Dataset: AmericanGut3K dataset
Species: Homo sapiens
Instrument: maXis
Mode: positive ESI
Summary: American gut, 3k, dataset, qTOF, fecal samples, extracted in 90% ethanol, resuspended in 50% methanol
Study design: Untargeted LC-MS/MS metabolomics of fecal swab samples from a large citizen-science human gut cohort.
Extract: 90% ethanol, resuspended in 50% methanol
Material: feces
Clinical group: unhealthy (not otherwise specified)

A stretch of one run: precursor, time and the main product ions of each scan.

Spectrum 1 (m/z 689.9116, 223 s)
- [80.055 256]
- [87.043 260]
- [89.059 999]
- [124.079 201]
- [131.072 212]
- [133.085 861]
- [155.096 145]
- [177.114 755]
- [199.131 181]
- [221.136 197]
- [239.150 263]
- [251.078 165]
- [265.169 429]
- [637.582 142]
- [679.424 201]
- [681.909 303]
- [682.401 252]
- [686.859 142]
- [687.426 185]
- [687.501 334]
- [687.938 358]
- [689.909 736]

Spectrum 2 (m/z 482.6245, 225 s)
- [87.044 158]
- [89.058 664]
- [102.068 419]
- [111.074 178]
- [124.080 294]
- [133.086 961]
- [144.078 596]
- [146.094 384]
- [155.101 268]
- [166.091 174]
- [175.097 145]
- [177.112 999]
- [185.116 116]
- [186.118 223]
- [188.105 290]
- [199.126 334]
- [210.114 138]
- [221.139 401]
- [232.128 192]
- [243.152 254]
- [265.165 116]
- [471.244 118]

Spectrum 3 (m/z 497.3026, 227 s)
- [87.041 57]
- [89.060 487]
- [102.068 115]
- [124.084 68]
- [131.071 73]
- [133.086 439]
- [144.075 65]
- [146.095 90]
- [166.087 65]
- [168.110 107]
- [177.111 487]
- [178.119 59]
- [188.104 182]
- [215.128 999]
- [216.132 207]
- [221.140 192]
- [259.156 109]
- [265.173 77]
- [305.148 49]
- [347.205 87]
- [391.235 52]
- [479.285 148]

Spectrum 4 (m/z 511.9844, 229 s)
- [80.054 147]
- [87.043 87]
- [89.060 999]
- [102.068 322]
- [124.085 85]
- [133.086 651]
- [155.098 213]
- [166.090 239]
- [168.105 163]
- [177.115 547]
- [188.105 190]
- [190.120 87]
- [199.123 237]
- [208.133 93]
- [215.128 594]
- [221.138 189]
- [243.154 111]
- [265.164 144]
- [309.189 128]
- [371.230 125]
- [497.292 199]
- [510.217 99]

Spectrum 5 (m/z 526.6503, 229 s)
- [80.056 183]
- [89.059 609]
- [102.068 138]
- [124.081 364]
- [133.086 999]
- [144.077 246]
- [155.101 440]
- [166.091 387]
- [168.105 110]
- [175.096 146]
- [177.111 611]
- [188.104 190]
- [199.126 337]
- [210.118 188]
- [215.128 144]
- [216.128 116]
- [221.143 154]
- [229.126 144]
- [254.139 160]
- [276.159 136]
- [283.148 111]
- [296.701 139]

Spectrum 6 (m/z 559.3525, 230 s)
- [89.058 130]
- [131.072 52]
- [133.085 183]
- [166.087 50]
- [188.102 114]
- [199.124 56]
- [215.128 999]
- [216.131 135]
- [241.140 43]
- [259.156 150]
- [260.161 41]
- [303.183 213]
- [347.215 67]
- [391.243 54]
- [435.257 67]
- [523.323 178]
- [524.310 46]
- [541.319 374]
- [542.327 132]
- [557.313 235]
- [557.646 181]
- [559.355 191]

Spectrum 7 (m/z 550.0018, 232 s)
- [80.054 155]
- [87.046 174]
- [89.059 827]
- [102.067 207]
- [124.080 300]
- [131.067 130]
- [133.085 999]
- [134.089 156]
- [144.077 81]
- [146.094 152]
- [155.068 81]
- [155.100 312]
- [166.087 91]
- [177.111 427]
- [188.041 85]
- [190.118 82]
- [199.123 110]
- [217.117 82]
- [221.137 143]
- [243.151 127]
- [261.132 84]
- [548.237 87]

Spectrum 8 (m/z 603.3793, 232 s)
- [89.058 85]
- [115.076 35]
- [125.096 45]
- [133.083 46]
- [177.115 37]
- [197.118 87]
- [215.128 999]
- [216.133 122]
- [241.144 30]
- [259.155 157]
- [260.164 36]
- [303.180 135]
- [347.206 39]
- [391.229 35]
- [567.338 142]
- [568.345 45]
- [585.344 152]
- [586.354 49]
- [603.374 214]

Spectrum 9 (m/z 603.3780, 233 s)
- [87.045 33]
- [89.059 34]
- [97.099 34]
- [125.096 39]
- [133.085 77]
- [177.118 32]
- [215.128 999]
- [216.131 115]
- [217.134 38]
- [259.155 118]
- [303.180 133]
- [347.203 78]
- [523.308 31]
- [567.332 148]
- [568.339 40]
- [585.349 157]
- [603.382 162]

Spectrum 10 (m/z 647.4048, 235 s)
- [89.059 85]
- [133.085 122]
- [189.112 54]
- [197.114 48]
- [215.128 999]
- [216.129 207]
- [217.136 34]
- [241.143 53]
- [259.155 162]
- [303.179 168]
- [304.185 36]
- [329.213 32]
- [347.207 55]
- [391.236 41]
- [435.262 50]
- [463.253 45]
- [611.368 113]
- [612.371 50]
- [629.373 158]
- [630.369 48]
- [647.409 218]

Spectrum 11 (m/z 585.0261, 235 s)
- [89.059 784]
- [102.068 138]
- [117.089 138]
- [133.086 999]
- [155.100 347]
- [166.090 109]
- [168.106 109]
- [177.114 582]
- [188.098 232]
- [199.129 244]
- [207.116 112]
- [210.117 273]
- [215.128 464]
- [221.143 144]
- [254.145 153]
- [261.136 147]
- [265.167 264]
- [287.180 188]
- [347.699 138]
- [394.255 118]
- [556.649 103]
- [569.328 132]

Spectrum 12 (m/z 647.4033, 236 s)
- [87.043 49]
- [89.059 83]
- [115.076 34]
- [133.088 116]
- [177.112 63]
- [197.117 76]
- [215.127 999]
- [216.132 257]
- [241.143 44]
- [259.153 329]
- [303.178 153]
- [347.207 116]
- [391.233 103]
- [435.260 40]
- [463.253 60]
- [479.287 35]
- [611.357 95]
- [612.365 38]
- [629.379 203]
- [630.385 41]
- [644.008 69]
- [647.405 237]

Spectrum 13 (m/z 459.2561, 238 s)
- [80.053 77]
- [89.061 274]
- [110.104 56]
- [124.081 65]
- [129.069 63]
- [152.115 58]
- [164.068 60]
- [190.976 74]
- [199.132 63]
- [213.795 118]
- [232.127 72]
- [251.049 65]
- [288.146 72]
- [374.127 79]
- [375.118 60]
- [384.023 100]
- [404.727 95]
- [413.977 84]
- [416.139 67]
- [457.210 67]
- [457.335 102]
- [459.253 999]

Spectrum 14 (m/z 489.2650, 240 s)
- [80.053 135]
- [89.059 377]
- [102.068 316]
- [133.084 326]
- [155.101 92]
- [161.134 84]
- [167.094 82]
- [168.088 107]
- [177.112 196]
- [230.158 79]
- [239.173 74]
- [275.112 74]
- [275.190 79]
- [309.170 76]
- [320.696 82]
- [323.155 97]
- [392.745 76]
- [418.155 107]
- [432.291 105]
- [461.769 107]
- [479.024 87]
- [489.267 999]

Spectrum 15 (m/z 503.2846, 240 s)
- [80.054 161]
- [87.042 105]
- [89.059 738]
- [90.064 138]
- [102.067 416]
- [124.079 454]
- [133.088 615]
- [146.091 229]
- [155.099 243]
- [162.111 185]
- [177.112 410]
- [187.099 135]
- [193.110 120]
- [232.127 120]
- [254.145 199]
- [281.137 120]
- [309.170 117]
- [321.980 135]
- [345.139 132]
- [346.150 196]
- [383.078 120]
- [503.284 999]

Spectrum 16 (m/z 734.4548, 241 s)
- [90.052 87]
- [175.097 158]
- [210.119 131]
- [215.128 999]
- [232.128 138]
- [303.181 145]
- [322.806 101]
- [355.200 121]
- [361.737 111]
- [369.201 94]
- [453.193 98]
- [501.572 94]
- [524.226 101]
- [524.836 87]
- [551.293 98]
- [635.385 94]
- [654.539 114]
- [663.710 91]
- [670.324 114]
- [673.060 111]
- [718.427 195]
- [734.460 925]

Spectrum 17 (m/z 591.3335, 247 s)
- [89.059 106]
- [120.078 42]
- [131.072 47]
- [133.086 216]
- [146.092 95]
- [166.090 76]
- [177.114 279]
- [199.131 153]
- [205.001 41]
- [238.121 39]
- [265.147 40]
- [298.837 41]
- [299.138 64]
- [465.269 48]
- [466.234 117]
- [520.639 39]
- [537.794 39]
- [548.324 50]
- [588.333 49]
- [588.818 50]
- [589.325 57]
- [591.332 999]

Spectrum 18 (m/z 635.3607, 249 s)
- [87.041 82]
- [89.060 129]
- [102.066 120]
- [111.071 54]
- [120.080 55]
- [131.068 100]
- [133.085 180]
- [155.101 60]
- [166.087 95]
- [177.111 61]
- [195.120 75]
- [199.127 262]
- [232.131 78]
- [243.156 61]
- [254.143 85]
- [257.167 54]
- [314.057 78]
- [390.239 61]
- [435.208 67]
- [582.333 69]
- [603.713 61]
- [635.360 999]

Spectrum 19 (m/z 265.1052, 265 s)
- [109.102 82]
- [115.113 100]
- [120.079 100]
- [128.101 91]
- [137.098 79]
- [185.190 61]
- [193.082 58]
- [215.223 88]
- [241.175 97]
- [263.153 55]
- [265.101 999]

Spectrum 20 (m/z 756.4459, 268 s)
- [133.084 456]
- [163.118 150]
- [183.815 231]
- [195.131 156]
- [202.143 169]
- [221.142 206]
- [237.070 144]
- [278.048 175]
- [328.273 156]
- [336.125 281]
- [374.819 181]
- [429.113 212]
- [437.255 187]
- [574.699 269]
- [626.988 150]
- [628.317 150]
- [642.310 150]
- [645.349 181]
- [654.736 175]
- [715.016 150]
- [727.018 175]
- [756.452 999]

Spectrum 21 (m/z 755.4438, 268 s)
- [89.057 78]
- [115.080 72]
- [133.085 145]
- [155.067 158]
- [155.097 78]
- [197.034 78]
- [200.041 110]
- [271.150 83]
- [443.131 86]
- [502.013 75]
- [515.191 139]
- [527.065 72]
- [543.185 104]
- [557.904 80]
- [695.422 72]
- [742.091 83]
- [745.269 75]
- [747.405 123]
- [752.878 78]
- [753.362 115]
- [753.887 86]
- [755.439 999]

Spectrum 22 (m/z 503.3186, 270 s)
- [119.085 80]
- [120.083 80]
- [121.098 134]
- [135.112 77]
- [155.106 84]
- [175.129 87]
- [181.098 90]
- [197.128 77]
- [215.106 77]
- [231.885 124]
- [282.960 90]
- [350.142 87]
- [371.256 117]
- [383.102 80]
- [385.143 101]
- [427.241 84]
- [433.245 117]
- [445.048 84]
- [453.940 101]
- [457.145 131]
- [463.168 80]
- [503.321 999]

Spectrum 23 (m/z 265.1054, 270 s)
- [170.055 58]
- [185.132 46]
- [193.078 58]
- [198.019 101]
- [219.020 78]
- [219.975 52]
- [236.078 116]
- [236.202 58]
- [246.097 93]
- [265.104 999]

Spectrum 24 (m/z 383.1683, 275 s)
- [99.047 33]
- [121.104 76]
- [122.104 26]
- [123.084 29]
- [139.038 60]
- [141.115 36]
- [183.174 33]
- [191.181 28]
- [243.052 29]
- [263.122 31]
- [293.239 36]
- [323.150 115]
- [333.976 39]
- [337.228 39]
- [339.109 41]
- [344.023 28]
- [355.973 41]
- [365.202 33]
- [367.020 28]
- [381.194 237]
- [381.242 46]
- [383.170 999]

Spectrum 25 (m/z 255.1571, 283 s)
- [89.062 86]
- [97.988 69]
- [98.972 90]
- [149.132 90]
- [174.130 55]
- [179.103 80]
- [199.099 90]
- [222.195 66]
- [255.154 999]

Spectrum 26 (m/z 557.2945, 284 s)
- [87.045 179]
- [117.093 76]
- [121.101 100]
- [122.066 85]
- [150.067 76]
- [163.109 79]
- [175.109 94]
- [175.134 137]
- [201.114 109]
- [269.906 88]
- [347.173 94]
- [352.143 88]
- [390.088 82]
- [510.542 94]
- [511.306 94]
- [528.211 97]
- [541.398 164]
- [542.395 128]
- [542.990 79]
- [554.363 88]
- [555.243 100]
- [557.296 999]

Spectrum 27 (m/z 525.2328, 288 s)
- [115.072 108]
- [117.070 90]
- [118.073 99]
- [131.086 87]
- [140.072 114]
- [177.119 140]
- [221.127 82]
- [233.076 93]
- [241.181 114]
- [271.195 111]
- [308.038 82]
- [351.171 82]
- [360.703 111]
- [405.181 151]
- [407.203 169]
- [465.208 198]
- [471.124 128]
- [472.059 99]
- [509.679 90]
- [510.969 87]
- [523.353 108]
- [525.234 999]

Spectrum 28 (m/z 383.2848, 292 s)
- [171.138 999]
- [172.140 106]
- [365.254 120]

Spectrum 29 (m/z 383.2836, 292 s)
- [171.138 999]
- [172.141 155]
- [365.253 87]

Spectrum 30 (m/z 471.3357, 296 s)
- [133.086 32]
- [171.138 999]
- [172.141 115]
- [453.307 143]
- [454.309 48]

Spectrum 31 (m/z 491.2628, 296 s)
- [171.141 40]
- [319.133 61]
- [395.245 43]
- [411.232 35]
- [449.123 40]
- [489.269 999]
- [489.347 49]
- [491.263 779]

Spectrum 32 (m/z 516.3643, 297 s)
- [89.060 45]
- [133.085 51]
- [171.138 999]
- [172.141 109]
- [497.332 174]
- [498.336 41]
- [514.359 214]

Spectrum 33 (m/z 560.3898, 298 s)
- [89.059 60]
- [133.085 60]
- [171.138 999]
- [172.141 95]
- [541.358 157]
- [542.362 47]
- [558.385 322]

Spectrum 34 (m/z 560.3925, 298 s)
- [89.059 51]
- [133.086 67]
- [171.138 999]
- [172.142 104]
- [541.359 170]
- [542.360 50]
- [558.385 360]

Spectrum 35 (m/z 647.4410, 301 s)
- [89.059 56]
- [133.085 81]
- [171.138 999]
- [172.141 103]
- [177.110 35]
- [629.411 97]
- [630.408 33]
- [647.443 148]

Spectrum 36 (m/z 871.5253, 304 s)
- [87.040 18]
- [118.076 18]
- [137.094 17]
- [147.086 16]
- [147.114 17]
- [151.071 15]
- [167.113 18]
- [171.136 107]
- [172.142 40]
- [267.089 18]
- [310.193 18]
- [346.065 21]
- [363.164 16]
- [383.165 14]
- [493.256 24]
- [523.030 15]
- [687.336 16]
- [801.159 15]
- [867.582 120]
- [868.357 16]
- [868.571 48]
- [871.526 999]

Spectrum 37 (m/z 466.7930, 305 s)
- [89.059 82]
- [109.104 45]
- [127.111 120]
- [133.084 254]
- [147.066 59]
- [162.010 75]
- [171.139 999]
- [172.137 65]
- [177.113 153]
- [188.104 48]
- [196.088 62]
- [229.125 48]
- [229.136 63]
- [232.114 44]
- [271.077 45]
- [391.147 60]
- [397.245 53]
- [404.240 47]
- [407.199 65]
- [415.155 53]
- [458.784 62]
- [465.202 47]

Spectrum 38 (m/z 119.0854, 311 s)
- [103.039 120]
- [119.087 999]

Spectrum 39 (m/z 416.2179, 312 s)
- [119.085 999]
- [120.088 109]
- [135.080 168]

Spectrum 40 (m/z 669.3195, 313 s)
- [146.093 68]
- [149.053 53]
- [161.093 64]
- [166.089 53]
- [171.139 57]
- [177.114 119]
- [214.794 59]
- [323.261 55]
- [343.140 64]
- [357.147 999]
- [358.111 64]
- [358.144 156]
- [359.105 66]
- [359.150 109]
- [359.327 72]
- [431.261 64]
- [496.225 68]
- [549.263 68]
- [561.904 84]
- [606.382 68]
- [607.351 68]
- [623.864 55]

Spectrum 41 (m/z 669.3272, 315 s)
- [157.108 68]
- [161.134 48]
- [177.108 46]
- [191.012 46]
- [195.136 60]
- [229.147 51]
- [266.177 61]
- [314.357 51]
- [335.861 56]
- [343.125 54]
- [357.150 999]
- [358.160 82]
- [361.146 63]
- [371.189 56]
- [426.304 49]
- [489.330 146]
- [556.285 48]
- [571.337 85]
- [576.294 63]
- [609.302 48]
- [619.024 51]
- [667.365 51]

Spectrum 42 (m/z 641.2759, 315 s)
- [87.043 35]
- [133.086 33]
- [145.104 43]
- [155.103 35]
- [167.109 39]
- [199.148 108]
- [205.150 36]
- [221.140 34]
- [259.165 85]
- [401.195 51]
- [413.769 35]
- [461.208 36]
- [520.745 38]
- [521.231 55]
- [579.273 71]
- [581.263 111]
- [582.269 72]
- [597.125 35]
- [605.426 51]
- [639.228 50]
- [639.294 298]
- [641.279 999]

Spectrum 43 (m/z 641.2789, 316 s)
- [89.059 94]
- [129.069 159]
- [131.082 57]
- [160.122 49]
- [168.112 54]
- [187.110 54]
- [199.149 145]
- [259.169 99]
- [267.082 55]
- [330.210 54]
- [343.131 83]
- [401.191 57]
- [459.249 77]
- [519.254 120]
- [521.233 112]
- [579.281 61]
- [581.262 333]
- [582.261 110]
- [623.422 49]
- [638.342 67]
- [639.296 480]
- [641.281 999]

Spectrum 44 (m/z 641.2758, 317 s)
- [129.059 65]
- [147.115 91]
- [157.100 76]
- [171.120 82]
- [199.147 146]
- [259.173 76]
- [275.129 67]
- [277.215 60]
- [321.247 60]
- [357.137 64]
- [401.179 74]
- [459.237 67]
- [519.251 125]
- [521.228 98]
- [579.274 312]
- [581.260 215]
- [585.031 69]
- [603.420 62]
- [609.345 69]
- [639.301 457]
- [639.450 65]
- [641.274 999]

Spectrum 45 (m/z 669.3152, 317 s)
- [156.988 63]
- [163.110 55]
- [166.087 66]
- [171.115 61]
- [193.126 53]
- [357.108 72]
- [357.152 999]
- [358.149 216]
- [359.151 97]
- [360.153 61]
- [376.163 61]
- [379.828 57]
- [481.283 51]
- [484.922 61]
- [489.348 127]
- [571.322 66]
- [603.831 63]
- [653.297 55]
- [666.408 131]
- [666.942 61]
- [667.411 76]
- [669.317 307]

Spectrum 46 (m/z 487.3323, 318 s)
- [107.091 96]
- [135.119 114]
- [161.136 144]
- [175.146 99]
- [179.100 114]
- [199.158 117]
- [202.121 117]
- [217.161 102]
- [221.159 111]
- [227.203 126]
- [233.187 87]
- [309.148 96]
- [323.273 87]
- [351.229 138]
- [405.165 111]
- [419.170 141]
- [423.355 123]
- [437.191 111]
- [438.081 102]
- [448.130 102]
- [485.249 123]
- [487.332 999]

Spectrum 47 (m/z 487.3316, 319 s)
- [135.080 71]
- [175.146 91]
- [207.998 102]
- [217.154 80]
- [227.180 71]
- [233.192 85]
- [247.169 125]
- [401.141 67]
- [403.179 65]
- [408.363 76]
- [413.256 67]
- [419.177 116]
- [421.137 82]
- [422.104 69]
- [426.134 134]
- [444.144 136]
- [444.175 93]
- [447.156 65]
- [452.299 78]
- [478.154 76]
- [485.291 67]
- [487.328 999]

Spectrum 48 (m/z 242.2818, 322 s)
- [85.102 999]
- [124.120 491]
- [153.938 356]
- [163.143 474]
- [182.163 457]
- [192.143 779]
- [203.102 339]

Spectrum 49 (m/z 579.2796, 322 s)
- [131.080 77]
- [132.103 69]
- [135.085 80]
- [137.130 174]
- [141.067 69]
- [145.103 179]
- [155.099 69]
- [175.149 102]
- [233.152 96]
- [244.072 85]
- [262.190 83]
- [349.259 99]
- [383.178 104]
- [499.289 99]
- [509.246 80]
- [519.202 75]
- [519.256 163]
- [523.304 88]
- [573.372 72]
- [577.363 96]
- [577.396 75]
- [579.285 999]

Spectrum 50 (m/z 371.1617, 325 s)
- [77.008 72]
- [81.070 89]
- [91.054 81]
- [139.037 101]
- [139.072 83]
- [147.112 78]
- [155.120 75]
- [185.951 57]
- [278.195 69]
- [280.860 69]
- [291.150 57]
- [295.127 63]
- [328.207 72]
- [329.209 60]
- [346.221 78]
- [350.946 51]
- [356.089 48]
- [369.306 63]
- [371.163 999]

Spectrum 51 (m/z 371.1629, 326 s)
- [89.058 87]
- [171.047 71]
- [193.153 78]
- [201.986 84]
- [203.137 87]
- [215.055 62]
- [222.978 62]
- [228.917 62]
- [239.167 71]
- [257.267 59]
- [268.262 71]
- [281.304 84]
- [322.058 112]
- [323.121 53]
- [345.218 105]
- [346.221 56]
- [354.338 78]
- [356.301 71]
- [367.046 99]
- [371.166 999]

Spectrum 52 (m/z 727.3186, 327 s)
- [147.117 93]
- [157.103 146]
- [171.140 91]
- [181.080 91]
- [199.117 88]
- [225.165 86]
- [242.279 103]
- [292.050 91]
- [323.264 106]
- [328.307 88]
- [406.163 86]
- [607.241 164]
- [608.291 212]
- [661.346 91]
- [665.327 245]
- [666.175 86]
- [667.300 252]
- [668.319 114]
- [694.519 96]
- [703.294 114]
- [725.339 245]
- [727.323 999]

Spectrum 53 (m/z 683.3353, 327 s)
- [133.084 62]
- [168.004 72]
- [183.124 56]
- [295.173 111]
- [327.968 68]
- [339.209 70]
- [349.188 84]
- [357.145 999]
- [358.148 129]
- [359.152 92]
- [371.165 417]
- [372.179 86]
- [375.159 56]
- [425.065 58]
- [517.291 78]
- [528.322 86]
- [538.297 66]
- [581.371 58]
- [642.002 70]
- [681.040 56]
- [681.311 216]
- [683.328 245]

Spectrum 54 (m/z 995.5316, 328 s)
- [155.075 151]
- [158.099 89]
- [209.121 66]
- [227.094 59]
- [250.138 72]
- [263.125 64]
- [278.094 70]
- [335.177 62]
- [337.215 55]
- [349.188 110]
- [357.147 999]
- [358.149 265]
- [371.165 460]
- [373.212 64]
- [375.147 62]
- [389.176 87]
- [471.334 55]
- [661.353 78]
- [684.333 66]
- [731.414 66]
- [839.356 68]
- [991.664 66]

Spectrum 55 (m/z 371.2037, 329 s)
- [95.085 60]
- [109.030 75]
- [111.079 84]
- [117.079 129]
- [119.082 69]
- [147.107 60]
- [199.150 108]
- [229.098 54]
- [231.100 84]
- [250.178 78]
- [303.175 75]
- [335.011 78]
- [353.165 60]
- [369.144 69]
- [369.217 99]
- [371.204 999]

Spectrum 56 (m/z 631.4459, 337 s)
- [89.059 73]
- [133.086 62]
- [199.170 999]
- [200.173 145]
- [613.417 118]
- [614.420 47]
- [631.445 157]

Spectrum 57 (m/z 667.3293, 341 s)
- [89.058 273]
- [133.084 153]
- [171.140 146]
- [199.174 247]
- [201.114 192]
- [251.013 169]
- [265.169 130]
- [287.196 140]
- [318.200 127]
- [345.210 215]
- [427.249 163]
- [429.230 211]
- [431.262 140]
- [487.267 127]
- [547.300 150]
- [549.268 322]
- [562.337 130]
- [607.299 247]
- [650.726 185]
- [664.341 153]
- [665.417 192]
- [667.336 999]

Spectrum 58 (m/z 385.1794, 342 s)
- [79.052 144]
- [117.084 59]
- [133.087 81]
- [137.057 78]
- [207.877 56]
- [208.189 75]
- [245.876 103]
- [251.162 50]
- [267.200 72]
- [309.187 59]
- [327.270 53]
- [338.020 87]
- [342.218 91]
- [359.225 66]
- [360.226 53]
- [383.313 72]
- [385.180 999]

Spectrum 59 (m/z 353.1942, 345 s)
- [79.055 71]
- [83.009 40]
- [131.048 62]
- [151.145 46]
- [169.157 75]
- [171.113 62]
- [195.125 35]
- [199.037 71]
- [201.067 60]
- [209.187 51]
- [291.196 270]
- [293.170 232]
- [294.168 106]
- [331.299 53]
- [337.244 55]
- [346.829 71]
- [351.211 57]
- [351.291 88]
- [353.197 999]

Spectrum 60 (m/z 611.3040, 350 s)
- [123.119 90]
- [133.085 138]
- [159.120 125]
- [171.116 130]
- [229.196 144]
- [250.157 111]
- [369.239 117]
- [372.225 117]
- [429.147 100]
- [431.242 168]
- [433.283 95]
- [461.118 92]
- [489.277 413]
- [491.263 138]
- [492.259 136]
- [549.307 138]
- [551.289 195]
- [602.881 90]
- [608.375 122]
- [608.872 92]
- [609.320 451]
- [611.308 999]

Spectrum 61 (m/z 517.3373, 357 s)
- [100.085 46]
- [131.070 42]
- [187.149 69]
- [200.186 61]
- [221.899 40]
- [243.210 62]
- [292.981 40]
- [300.992 44]
- [331.168 70]
- [365.277 47]
- [381.270 109]
- [448.142 39]
- [450.528 42]
- [454.167 67]
- [455.156 43]
- [457.276 51]
- [470.182 70]
- [472.177 47]
- [514.323 56]
- [515.313 63]
- [515.351 48]
- [517.336 999]

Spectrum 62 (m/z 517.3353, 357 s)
- [87.042 114]
- [137.134 64]
- [149.125 106]
- [166.090 58]
- [175.149 133]
- [177.110 66]
- [185.080 83]
- [195.979 64]
- [199.106 69]
- [203.189 85]
- [221.196 81]
- [245.222 66]
- [263.218 75]
- [381.264 77]
- [431.162 91]
- [433.166 64]
- [443.257 87]
- [454.171 60]
- [468.292 106]
- [468.790 77]
- [515.343 108]
- [517.337 999]

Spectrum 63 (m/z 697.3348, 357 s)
- [109.064 110]
- [123.120 106]
- [161.133 145]
- [163.058 120]
- [187.151 149]
- [221.148 120]
- [255.213 131]
- [331.236 138]
- [352.134 128]
- [414.743 131]
- [457.259 255]
- [575.328 120]
- [576.331 177]
- [578.301 124]
- [595.365 110]
- [605.435 152]
- [616.336 149]
- [635.344 453]
- [659.396 117]
- [685.454 120]
- [694.441 117]
- [695.365 999]
